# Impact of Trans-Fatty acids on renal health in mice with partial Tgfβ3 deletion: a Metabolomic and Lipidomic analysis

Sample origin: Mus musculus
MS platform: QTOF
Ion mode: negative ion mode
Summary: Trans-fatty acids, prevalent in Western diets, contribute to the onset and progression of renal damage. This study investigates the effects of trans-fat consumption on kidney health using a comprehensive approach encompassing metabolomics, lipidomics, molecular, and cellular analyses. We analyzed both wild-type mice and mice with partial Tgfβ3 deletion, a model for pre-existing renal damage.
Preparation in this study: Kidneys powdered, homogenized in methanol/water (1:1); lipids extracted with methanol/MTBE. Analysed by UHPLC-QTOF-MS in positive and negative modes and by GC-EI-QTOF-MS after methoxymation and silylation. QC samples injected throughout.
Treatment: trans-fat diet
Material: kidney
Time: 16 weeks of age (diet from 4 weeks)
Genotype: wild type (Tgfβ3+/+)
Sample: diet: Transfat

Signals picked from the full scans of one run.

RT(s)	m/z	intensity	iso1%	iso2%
350	281.010	7.3e3	-	-
362	206.988	3.5e3	-	-
376	283.264	5.9e3	17	-
376	419.240	3.7e3	23	-
427	447.975	3.4e3	-	-
436	130.966	8.5e3	-	-
500	328.956	3.8e3	-	-
535	254.937	3.7e3	-	-
537	355.029	9.7e3	-	-
554	373.954	8.3e3	-	-
555	375.951	4.2e3	-	-
560	948.989	3.8e3	91	-
565	533.343	4.5e3	32	-
566	547.323	4.0e4	30	7
566	566.247	2.6e4	32	34
566	521.323	1.9e4	34	6
566	576.275	4.5e3	43	-
566	485.273	4.5e3	-	-
566	887.671	3.8e3	64	26
567	556.218	2.3e4	31	64
567	174.956	1.5e4	-	-
567	519.327	4.9e3	36	-
568	99.926	1.3e4	-	-
568	91.912	7.1e3	-	-
576	190.929	4.7e3	-	-
603	375.951	4.2e3	-	-
604	255.011	3.4e3	-	-
609	776.499	3.3e4	45	17
610	904.600	1.4e4	53	17
626	158.979	4.1e3	-	-
637	116.929	9.4e3	-	-
638	281.009	6.1e3	-	-
648	329.030	4.3e3	-	-
653	922.610	6.2e3	54	18
659	328.956	4.0e3	-	-
663	355.029	8.2e3	-	-
663	719.534	3.3e3	46	-
667	1022.662	3.3e3	54	22
668	1068.668	1.2e4	58	20
676	447.975	3.6e3	-	-
683	906.616	2.0e4	53	16
688	778.515	4.2e4	47	15
692	745.551	6.3e4	43	11
692	685.529	3.2e3	-	-
694	813.537	5.8e3	-	-
712	769.502	3.5e3	-	-
714	733.550	4.4e3	47	-
728	744.563	6.8e3	-	-
733	580.495	2.4e4	38	8
733	679.411	3.4e3	45	-
735	373.954	8.6e3	-	-
735	254.937	3.6e3	-	-
750	383.983	2.0e4	-	-
751	774.529	4.3e3	48	18
753	883.540	1.1e4	-	-
754	737.534	4.9e3	42	-
754	799.531	4.5e3	-	-
755	747.569	5.6e5	41	8
755	815.554	3.9e4	42	11
755	687.545	1.6e4	44	12
755	877.523	3.7e3	-	-
755	828.095	3.3e3	-	-
756	884.543	4.9e3	-	-
756	878.515	4.1e3	49	16
758	1044.932	1.5e4	-	-
758	892.488	6.3e3	78	32
758	338.984	4.7e3	-	-
758	951.526	4.3e3	-	-
759	980.937	4.9e3	-	-
760	458.003	6.2e3	38	-
760	294.994	3.8e3	-	-
763	532.021	4.2e3	-	-
766	309.963	6.5e3	-	-
766	819.515	5.5e3	-	-
767	760.491	4.2e3	54	-
768	736.492	9.9e3	-	-
771	737.496	4.9e3	30	-
779	795.517	4.0e3	-	-
780	771.517	6.8e3	47	15
782	750.529	6.3e3	46	14
783	848.544	7.6e3	55	-
785	384.984	5.6e3	-	-
790	824.544	1.0e4	49	-
790	881.518	6.2e3	-	-
797	786.508	1.2e4	50	-
799	800.544	1.6e4	50	-
799	833.519	6.2e3	50	20
799	127.870	4.5e3	-	-
801	857.518	2.6e4	50	16
805	808.549	6.2e3	54	-
806	671.399	7.7e3	42	45
807	582.512	9.2e4	35	7
807	681.427	1.4e4	41	12
807	874.560	1.4e4	52	-
807	599.500	5.2e3	38	-
807	536.505	5.2e3	41	-
808	572.482	6.1e3	39	41
811	773.581	8.9e3	49	-
819	125.873	7.2e3	-	-
822	776.546	1.1e5	42	11
